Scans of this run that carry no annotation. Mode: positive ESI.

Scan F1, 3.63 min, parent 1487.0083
104.107 [11%]; 184.074 [12%]; 478.329 [4%]; 496.341 [100%]; 497.343 [23%]; 498.345 [4%]; 599.439 [2%]; 991.671 [33%]; 992.675 [18%]; 993.677 [6%]

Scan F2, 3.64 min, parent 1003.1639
104.107 [39%]; 184.074 [43%]; 459.249 [30%]; 460.252 [9%]; 496.340 [100%]; 497.342 [35%]; 518.322 [74%]; 519.324 [17%]; 991.673 [14%]; 992.681 [9%]

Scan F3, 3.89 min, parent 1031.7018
104.107 [32%]; 184.074 [51%]; 504.348 [11%]; 510.354 [93%]; 511.356 [22%]; 522.355 [100%]; 523.360 [36%]; 524.363 [11%]; 544.334 [19%]; 1031.701 [18%]

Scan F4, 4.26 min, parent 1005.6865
104.106 [31%]; 184.074 [100%]; 341.304 [14%]; 466.228 [7%]; 482.328 [10%]; 504.321 [11%]; 524.369 [93%]; 525.373 [27%]; 526.285 [22%]; 527.287 [9%]

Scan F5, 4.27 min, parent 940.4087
83.047 [12%]; 100.074 [24%]; 100.110 [12%]; 104.103 [19%]; 123.079 [17%]; 144.102 [16%]; 165.093 [100%]; 166.091 [16%]; 184.073 [17%]; 524.374 [25%]

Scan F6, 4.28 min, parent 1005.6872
184.074 [41%]; 213.111 [8%]; 341.321 [12%]; 462.269 [9%]; 487.281 [15%]; 506.357 [10%]; 524.369 [100%]; 525.373 [30%]; 546.345 [24%]; 547.356 [11%]

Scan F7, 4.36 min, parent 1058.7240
104.107 [67%]; 184.073 [38%]; 487.280 [25%]; 488.282 [13%]; 524.372 [100%]; 525.375 [28%]; 526.382 [12%]; 546.352 [86%]; 547.355 [37%]; 1047.730 [14%]

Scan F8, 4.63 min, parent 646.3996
165.091 [5%]; 166.095 [2%]; 181.011 [2%]; 199.022 [14%]; 468.356 [2%]; 469.364 [100%]; 470.367 [39%]; 471.370 [7%]; 627.383 [2%]; 646.398 [9%]

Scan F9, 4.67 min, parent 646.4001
165.090 [3%]; 181.009 [4%]; 187.107 [3%]; 199.022 [17%]; 468.360 [5%]; 469.364 [100%]; 470.365 [25%]; 471.369 [4%]; 627.386 [4%]; 646.392 [5%]

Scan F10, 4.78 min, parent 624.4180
165.092 [36%]; 166.094 [4%]; 393.970 [5%]; 413.977 [3%]; 475.994 [4%]; 477.990 [8%]; 540.006 [13%]; 541.009 [3%]; 558.017 [6%]; 622.028 [100%]

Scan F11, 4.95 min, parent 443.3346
91.061 [4%]; 109.101 [5%]; 112.997 [4%]; 149.134 [4%]; 151.120 [5%]; 157.080 [6%]; 165.091 [21%]; 244.124 [5%]; 301.194 [4%]; 443.334 [100%]

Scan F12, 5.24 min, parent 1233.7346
126.054 [7%]; 138.057 [6%]; 186.076 [37%]; 204.088 [77%]; 205.093 [9%]; 366.075 [9%]; 366.140 [100%]; 367.142 [18%]; 368.143 [6%]; 544.493 [7%]

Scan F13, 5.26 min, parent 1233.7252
138.057 [11%]; 144.070 [16%]; 168.066 [12%]; 186.076 [43%]; 204.088 [74%]; 205.090 [8%]; 366.139 [100%]; 367.143 [24%]; 526.488 [8%]; 544.487 [9%]

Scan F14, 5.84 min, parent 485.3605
121.101 [8%]; 138.050 [7%]; 145.103 [7%]; 161.099 [7%]; 163.079 [9%]; 184.074 [10%]; 184.892 [9%]; 435.730 [8%]; 485.360 [100%]

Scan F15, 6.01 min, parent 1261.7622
138.056 [6%]; 144.066 [7%]; 168.067 [4%]; 186.077 [33%]; 204.087 [75%]; 205.091 [13%]; 366.139 [100%]; 367.143 [18%]; 368.142 [6%]; 572.521 [8%]

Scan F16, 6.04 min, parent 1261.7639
144.067 [6%]; 168.066 [5%]; 186.077 [33%]; 187.079 [4%]; 204.088 [74%]; 205.091 [6%]; 366.140 [100%]; 367.144 [18%]; 368.145 [5%]; 572.523 [6%]

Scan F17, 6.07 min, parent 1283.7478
144.071 [4%]; 186.076 [27%]; 204.088 [28%]; 205.095 [11%]; 351.226 [5%]; 365.395 [4%]; 366.142 [33%]; 367.136 [17%]; 368.143 [5%]; 1283.749 [100%]

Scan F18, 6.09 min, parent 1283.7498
126.055 [5%]; 168.066 [4%]; 186.079 [5%]; 204.087 [17%]; 366.139 [26%]; 367.144 [7%]; 572.518 [6%]; 782.560 [4%]; 918.602 [5%]; 1283.745 [100%]

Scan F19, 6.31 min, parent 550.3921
90.996 [13%]; 165.092 [100%]; 166.095 [17%]; 184.893 [10%]; 203.106 [10%]; 203.185 [10%]; 223.068 [10%]; 264.276 [13%]; 282.287 [17%]; 376.394 [23%]

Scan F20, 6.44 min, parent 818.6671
86.092 [10%]; 146.983 [14%]; 184.073 [100%]; 282.274 [36%]; 283.280 [14%]; 300.288 [10%]; 620.609 [10%]; 638.604 [21%]; 639.612 [9%]; 640.601 [9%]

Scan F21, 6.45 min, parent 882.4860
125.073 [10%]; 184.075 [10%]; 244.915 [9%]; 303.983 [21%]; 305.982 [100%]; 306.984 [20%]; 603.533 [9%]; 746.495 [10%]; 880.482 [9%]; 882.485 [33%]

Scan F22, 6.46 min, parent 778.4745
86.096 [12%]; 146.982 [53%]; 164.995 [16%]; 165.092 [12%]; 184.074 [100%]; 577.519 [13%]; 597.482 [15%]; 599.497 [25%]; 721.476 [19%]; 723.491 [18%]

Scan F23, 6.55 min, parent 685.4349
118.089 [7%]; 147.065 [7%]; 177.096 [11%]; 184.074 [14%]; 225.137 [7%]; 267.176 [7%]; 282.283 [13%]; 383.150 [7%]; 553.340 [7%]; 685.433 [100%]

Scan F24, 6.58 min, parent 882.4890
104.108 [13%]; 175.153 [8%]; 305.981 [100%]; 306.981 [19%]; 307.986 [12%]; 323.987 [8%]; 424.260 [8%]; 602.248 [8%]; 880.465 [10%]; 882.486 [42%]

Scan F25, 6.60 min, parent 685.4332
184.072 [11%]; 184.891 [6%]; 263.233 [7%]; 300.288 [10%]; 483.421 [6%]; 496.274 [8%]; 497.275 [6%]; 607.380 [6%]; 609.398 [14%]; 685.436 [100%]

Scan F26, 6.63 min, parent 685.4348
79.055 [5%]; 90.934 [5%]; 113.065 [6%]; 264.272 [6%]; 282.274 [6%]; 306.317 [5%]; 498.287 [5%]; 562.563 [6%]; 683.539 [6%]; 685.435 [100%]

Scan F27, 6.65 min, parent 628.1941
223.065 [89%]; 225.044 [36%]; 281.051 [22%]; 285.012 [66%]; 299.063 [64%]; 355.070 [100%]; 356.068 [66%]; 359.026 [23%]; 371.102 [25%]; 373.084 [25%]

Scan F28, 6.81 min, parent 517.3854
111.121 [5%]; 165.097 [4%]; 173.135 [4%]; 220.065 [4%]; 225.173 [4%]; 235.093 [4%]; 500.375 [5%]; 517.385 [100%]

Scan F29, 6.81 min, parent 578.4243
81.070 [9%]; 165.092 [100%]; 166.097 [14%]; 205.122 [10%]; 219.138 [6%]; 278.268 [4%]; 289.223 [4%]; 428.347 [4%]; 429.373 [6%]; 444.397 [4%]

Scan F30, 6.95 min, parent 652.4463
173.121 [6%]; 218.155 [100%]; 219.158 [22%]; 283.273 [4%]; 297.233 [3%]; 425.261 [3%]; 435.301 [93%]; 436.304 [35%]; 437.310 [7%]; 608.443 [3%]

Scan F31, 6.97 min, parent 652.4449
134.062 [3%]; 178.123 [4%]; 179.083 [3%]; 218.155 [100%]; 219.158 [18%]; 264.270 [3%]; 435.301 [66%]; 436.305 [29%]; 437.306 [3%]; 636.580 [4%]

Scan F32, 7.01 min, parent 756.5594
125.001 [2%]; 184.074 [100%]; 185.077 [5%]; 712.382 [1%]; 756.558 [29%]

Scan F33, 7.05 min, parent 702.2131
167.058 [23%]; 223.063 [55%]; 225.043 [30%]; 285.010 [34%]; 299.063 [57%]; 355.070 [100%]; 356.071 [46%]; 357.070 [22%]; 359.030 [55%]; 429.087 [31%]

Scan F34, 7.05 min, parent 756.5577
86.094 [1%]; 124.998 [4%]; 146.983 [1%]; 184.020 [1%]; 184.074 [100%]; 185.078 [3%]; 186.080 [1%]; 576.490 [1%]; 756.561 [54%]

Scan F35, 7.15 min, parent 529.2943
142.939 [100%]; 144.932 [18%]; 147.106 [6%]; 149.132 [5%]; 160.947 [14%]; 228.207 [6%]; 511.278 [5%]

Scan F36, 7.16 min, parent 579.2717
110.109 [8%]; 142.939 [19%]; 164.921 [100%]; 164.951 [10%]; 165.914 [8%]; 166.913 [11%]; 235.196 [7%]; 256.167 [7%]; 445.373 [8%]; 511.288 [7%]

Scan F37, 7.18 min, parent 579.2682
142.939 [48%]; 160.949 [10%]; 164.922 [100%]; 165.919 [10%]; 166.919 [16%]; 185.124 [9%]; 211.029 [10%]; 238.263 [8%]; 339.187 [9%]; 576.721 [8%]

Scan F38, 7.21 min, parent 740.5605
164.923 [13%]; 259.079 [8%]; 311.167 [8%]; 345.036 [7%]; 385.266 [7%]; 435.282 [9%]; 714.458 [7%]; 736.583 [8%]; 738.539 [7%]; 740.568 [100%]

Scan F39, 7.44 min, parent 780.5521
167.057 [50%]; 223.064 [38%]; 299.063 [69%]; 301.059 [38%]; 355.069 [100%]; 356.071 [70%]; 357.072 [41%]; 359.032 [44%]; 372.103 [37%]; 373.095 [53%]

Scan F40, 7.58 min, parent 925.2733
167.052 [27%]; 223.066 [29%]; 299.061 [50%]; 341.018 [35%]; 355.072 [100%]; 356.072 [55%]; 357.067 [27%]; 359.029 [91%]; 371.101 [53%]; 429.089 [40%]

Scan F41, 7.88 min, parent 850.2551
223.065 [40%]; 299.062 [61%]; 355.071 [100%]; 356.073 [59%]; 357.067 [29%]; 359.026 [45%]; 360.030 [28%]; 371.103 [58%]; 429.090 [31%]; 445.122 [26%]

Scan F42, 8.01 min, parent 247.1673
83.064 [6%]; 95.088 [5%]; 107.061 [15%]; 124.046 [5%]; 124.087 [100%]; 125.087 [8%]; 147.955 [5%]; 148.086 [30%]; 165.116 [14%]; 190.099 [7%]

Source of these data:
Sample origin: Mus musculus
Instrument: impact
Genotype: ApoE knockout
Material: feces
Dataset: ApoE-Knockout Mice Hypoxia Antibiotics
Tags: Fecal, Mouse, Hypoxia
MassIVE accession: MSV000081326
